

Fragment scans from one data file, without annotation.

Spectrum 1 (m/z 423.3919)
strong (>30%): 388.1684 363.1899
medium (5-30%): 421.1933
weak (<5%): 55.0538

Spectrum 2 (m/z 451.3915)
strong (>30%): 447.1766 433.1967 432.1586 320.1136 449.1919 388.1684

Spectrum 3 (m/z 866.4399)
strong (>30%): 330.2383
medium (5-30%): 793.2114
weak (<5%): 593.2377 841.4497

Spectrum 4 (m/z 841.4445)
strong (>30%): 330.2383
medium (5-30%): 392.2185 466.0776 793.2114

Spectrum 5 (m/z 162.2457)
strong (>30%): 65.0144

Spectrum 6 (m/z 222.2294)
strong (>30%): 170.0827
medium (5-30%): 216.0659 148.0751

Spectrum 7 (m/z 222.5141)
strong (>30%): 170.0827
medium (5-30%): 216.0659 148.0751

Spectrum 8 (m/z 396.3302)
strong (>30%): 222.1043 162.0808
medium (5-30%): 204.0903 180.0895 136.0646 85.0289 222.2287
weak (<5%): 392.1508 336.1266 343.1207 87.0445 386.1534 162.1868 352.1198 97.0291 222.1759

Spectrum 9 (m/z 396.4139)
strong (>30%): 222.1043 162.0808
medium (5-30%): 204.0903 180.0895 136.0646 85.0289 222.2287
weak (<5%): 392.1508 336.1266 343.1207 87.0445 386.1534 162.1868 352.1198 97.0291 222.1759

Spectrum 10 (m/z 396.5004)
strong (>30%): 222.1043 162.0808 216.1248
medium (5-30%): 204.0903 180.0895 136.0646 85.0289 222.2287
weak (<5%): 392.1508 336.1266 87.0445 386.1534 162.1868 115.0399 352.1198 97.0291 222.1759

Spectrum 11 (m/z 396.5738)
strong (>30%): 222.1043 162.0808
medium (5-30%): 204.0903 180.0895 136.0646 85.0289 222.2287
weak (<5%): 392.1508 336.1266 87.0445 386.1534 162.1868 352.1198 97.0291 222.1759

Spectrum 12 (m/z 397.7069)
strong (>30%): 222.1043 162.0808 396.1567
medium (5-30%): 204.0903 180.0895 136.0646 85.0289 222.2287
weak (<5%): 392.1508 336.1266 343.1207 87.0445 386.1534 162.1868 115.0399 352.1198 97.0291 222.1759

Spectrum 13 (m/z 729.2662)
strong (>30%): 617.2673
medium (5-30%): 660.2389 380.0614 704.3007 572.1101
weak (<5%): 399.2846 672.1620

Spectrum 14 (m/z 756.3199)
strong (>30%): 633.2571 617.2673 756.3188
medium (5-30%): 660.2389
weak (<5%): 743.4309 485.2839

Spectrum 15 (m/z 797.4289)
strong (>30%): 617.2673
medium (5-30%): 797.4283 743.4309
weak (<5%): 672.1620

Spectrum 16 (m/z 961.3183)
strong (>30%): 346.2327
medium (5-30%): 374.2280 472.1982
weak (<5%): 815.2211

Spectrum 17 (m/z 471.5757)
strong (>30%): 280.1207 228.0889 193.0512 324.1470 357.1313
medium (5-30%): 461.1595
weak (<5%): 142.1232 316.0483 280.2638

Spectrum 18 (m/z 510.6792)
strong (>30%): 328.1213 332.1413 330.1102 305.1032
weak (<5%): 286.9996

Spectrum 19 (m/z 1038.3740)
strong (>30%): 1038.3713 954.2762
medium (5-30%): 953.2686

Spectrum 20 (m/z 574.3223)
strong (>30%): 520.2009 283.0096 397.0923 485.1203
medium (5-30%): 436.1022 505.3070 505.0920 496.9002 198.0234

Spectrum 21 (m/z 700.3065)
strong (>30%): 677.2606 612.1715
medium (5-30%): 647.2489 685.3037

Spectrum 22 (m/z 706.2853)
strong (>30%): 641.3995
medium (5-30%): 422.0288 644.2465
weak (<5%): 617.2197 581.1274

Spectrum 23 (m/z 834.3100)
strong (>30%): 736.3293 422.0288
medium (5-30%): 581.1274 641.4023
weak (<5%): 754.3333

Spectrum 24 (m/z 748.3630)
strong (>30%): 685.3037

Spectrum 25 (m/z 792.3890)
strong (>30%): 279.1711
weak (<5%): 736.3293

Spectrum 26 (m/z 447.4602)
strong (>30%): 124.0403 181.0504
medium (5-30%): 389.1734 435.0003 406.0345
weak (<5%): 372.9994 388.0242 447.4593 419.9769

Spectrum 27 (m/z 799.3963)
strong (>30%): 245.1868
medium (5-30%): 782.1908 329.1502
weak (<5%): 779.3016 783.3977

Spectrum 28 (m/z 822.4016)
strong (>30%): 316.2232 245.1868
medium (5-30%): 185.1287 782.1908
weak (<5%): 329.1502 466.0770

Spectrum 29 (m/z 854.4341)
strong (>30%): 316.2232 245.1868
medium (5-30%): 185.1287
weak (<5%): 329.1502 466.0770 783.3977

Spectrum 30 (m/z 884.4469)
strong (>30%): 316.2232 245.1868
medium (5-30%): 185.1287
weak (<5%): 329.1502 783.3977

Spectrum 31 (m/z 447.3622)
strong (>30%): 210.0598 200.1289 124.0403 181.0504
medium (5-30%): 371.1567 435.0003
weak (<5%): 406.0345 252.9766 447.3608 372.9994 388.0242 419.9769

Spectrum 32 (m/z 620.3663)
strong (>30%): 460.2570

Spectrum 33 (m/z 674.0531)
strong (>30%): 527.9314
medium (5-30%): 544.9349 546.9481

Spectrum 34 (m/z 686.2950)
strong (>30%): 660.2423
medium (5-30%): 451.1703 686.2881 608.2316
weak (<5%): 460.2570

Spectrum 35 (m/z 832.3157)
strong (>30%): 760.2924 302.2071 757.4094
weak (<5%): 812.2807

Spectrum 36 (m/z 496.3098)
strong (>30%): 442.1807 237.9803 482.1709
medium (5-30%): 489.2698
weak (<5%): 416.0160 484.3092

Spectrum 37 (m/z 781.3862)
strong (>30%): 302.2071 757.4094

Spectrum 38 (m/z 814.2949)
strong (>30%): 757.4094
medium (5-30%): 718.2800
weak (<5%): 769.3966 633.1459

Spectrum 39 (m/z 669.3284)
strong (>30%): 590.1201 591.1242 548.1217 488.2532 608.1301 644.2433
medium (5-30%): 417.0433

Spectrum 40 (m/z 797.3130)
strong (>30%): 759.1201 375.1264
medium (5-30%): 681.2917

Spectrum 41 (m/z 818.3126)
strong (>30%): 527.2708
medium (5-30%): 791.1484 423.0368
weak (<5%): 599.0844 425.0324 759.1201 405.0265 617.0939 417.1283

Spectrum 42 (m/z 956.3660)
strong (>30%): 580.1834
weak (<5%): 578.1872 563.1799 549.2474

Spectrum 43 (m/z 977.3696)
strong (>30%): 563.1799 566.0509 549.2474
medium (5-30%): 585.1851

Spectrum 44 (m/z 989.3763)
strong (>30%): 453.1746
medium (5-30%): 989.3742

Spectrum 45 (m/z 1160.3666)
strong (>30%): 1106.4500
medium (5-30%): 565.2019
weak (<5%): 1091.4686 551.2276 1102.4532 1077.4930 1097.4530 1128.4272

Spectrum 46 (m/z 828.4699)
strong (>30%): 527.2708
medium (5-30%): 445.1634
weak (<5%): 425.0324 405.0265 617.0939

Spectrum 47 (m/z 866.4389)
strong (>30%): 791.1484
medium (5-30%): 599.0844

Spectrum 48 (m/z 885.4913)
strong (>30%): 527.2708
medium (5-30%): 791.1484 445.1634 423.0368
weak (<5%): 566.0509 599.0844 425.0324 405.0265 617.0939

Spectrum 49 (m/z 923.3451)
strong (>30%): 527.2708
medium (5-30%): 791.1484 445.1634 423.0368
weak (<5%): 566.0509 599.0844 425.0324 405.0265 617.0939 417.1283

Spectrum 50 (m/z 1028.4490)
strong (>30%): 580.1834
medium (5-30%): 996.5994
weak (<5%): 565.2019 578.1872

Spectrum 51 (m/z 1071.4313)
strong (>30%): 580.1834
weak (<5%): 565.2019 578.1872

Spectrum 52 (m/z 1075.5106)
strong (>30%): 580.1834
weak (<5%): 565.2019 578.1872 563.1799 551.2276 549.2474

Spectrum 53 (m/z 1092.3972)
strong (>30%): 996.5994

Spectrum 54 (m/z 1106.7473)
strong (>30%): 580.1834
medium (5-30%): 1089.4459
weak (<5%): 565.2019 578.1872 563.1799 1091.4686 551.2276 1104.4521 1102.4532 1077.4930 549.2474 1097.4530

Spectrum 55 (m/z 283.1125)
strong (>30%): 115.0543
medium (5-30%): 89.0389

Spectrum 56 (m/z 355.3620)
strong (>30%): 285.0799 192.1131 292.1000 210.1243 342.1357 150.0848 310.1345
medium (5-30%): 334.1512 322.1631 322.0430 97.0746
weak (<5%): 328.1860 275.0473

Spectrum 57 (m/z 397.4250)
strong (>30%): 383.1565 192.1131 292.1000 210.1243
medium (5-30%): 342.1357 370.1550 334.1102 387.1533 363.2150 322.0430
weak (<5%): 97.0746 382.0646 275.0473

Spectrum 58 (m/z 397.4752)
strong (>30%): 383.1565 192.1131 292.1000 210.1243
medium (5-30%): 342.1357 370.1550 334.1102 387.1533 363.2150 322.0430
weak (<5%): 97.0746 382.0646 275.0473

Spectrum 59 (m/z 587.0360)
strong (>30%): 527.9314 345.9768
medium (5-30%): 544.9349 509.0026 414.0261 332.9684 546.9481
weak (<5%): 363.9857 569.0236

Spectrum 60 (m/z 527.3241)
strong (>30%): 113.0623 397.2082 355.1996
medium (5-30%): 509.2618 226.1205 243.1412 415.2193 285.1453 373.2089 95.0496 67.0544
weak (<5%): 86.0609 288.1228 180.0898 497.1990 113.1527 467.2491 379.1920

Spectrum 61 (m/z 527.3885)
strong (>30%): 113.0623 397.2082 355.1996
medium (5-30%): 509.2618 226.1205 243.1412 415.2193 285.1453 373.2089 95.0496 67.0544
weak (<5%): 86.0609 288.1228 180.0898 497.1990 113.1527 467.2491 379.1920

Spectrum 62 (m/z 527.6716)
strong (>30%): 113.0623 397.2082 355.1996
medium (5-30%): 509.2618 226.1205 243.1412 415.2193 285.1453 373.2089 95.0496 67.0544
weak (<5%): 86.0609 288.1228 497.1990 113.1527 467.2491 379.1920 382.1977

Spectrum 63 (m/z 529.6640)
strong (>30%): 113.0623 527.2766 397.2082 355.1996
medium (5-30%): 509.2618 226.1205 243.1412 415.2193 285.1453 373.2089 95.0496 67.0544
weak (<5%): 86.0609 288.1228 497.1990 525.2877 113.1527 308.0905

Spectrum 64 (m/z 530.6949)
strong (>30%): 113.0623 397.2082 355.1996
medium (5-30%): 509.2618 226.1205 243.1412 415.2193 285.1453 373.2089 95.0496 67.0544
weak (<5%): 86.0609 288.1228 497.1990 525.2877 113.1527 308.0905 467.2491

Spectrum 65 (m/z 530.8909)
strong (>30%): 113.0623 397.2082 355.1996
medium (5-30%): 509.2618 226.1205 415.2193 285.1453 373.2089 95.0496 67.0544
weak (<5%): 86.0609 288.1228 497.1990 525.2877 113.1527 308.0905 467.2491 527.5777

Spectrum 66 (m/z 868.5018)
strong (>30%): 527.2708
weak (<5%): 417.1283

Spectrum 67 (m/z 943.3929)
strong (>30%): 527.2708
medium (5-30%): 791.1484
weak (<5%): 599.0844 425.0324 617.0939 417.1283

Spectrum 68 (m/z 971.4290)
strong (>30%): 527.2708
medium (5-30%): 563.1799
weak (<5%): 417.1283

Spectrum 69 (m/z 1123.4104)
strong (>30%): 996.5994

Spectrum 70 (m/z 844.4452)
strong (>30%): 279.1711
medium (5-30%): 451.1165
weak (<5%): 505.0346 494.2013

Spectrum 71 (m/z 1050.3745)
strong (>30%): 996.5994

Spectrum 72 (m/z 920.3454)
strong (>30%): 279.1711 318.1818
medium (5-30%): 309.1805
weak (<5%): 205.0974 570.0441 912.3410 374.2276

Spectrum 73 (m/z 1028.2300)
strong (>30%): 342.2380
medium (5-30%): 656.1570 530.2148

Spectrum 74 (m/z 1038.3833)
strong (>30%): 342.2380
medium (5-30%): 656.1570 484.1733 364.2224 374.2276
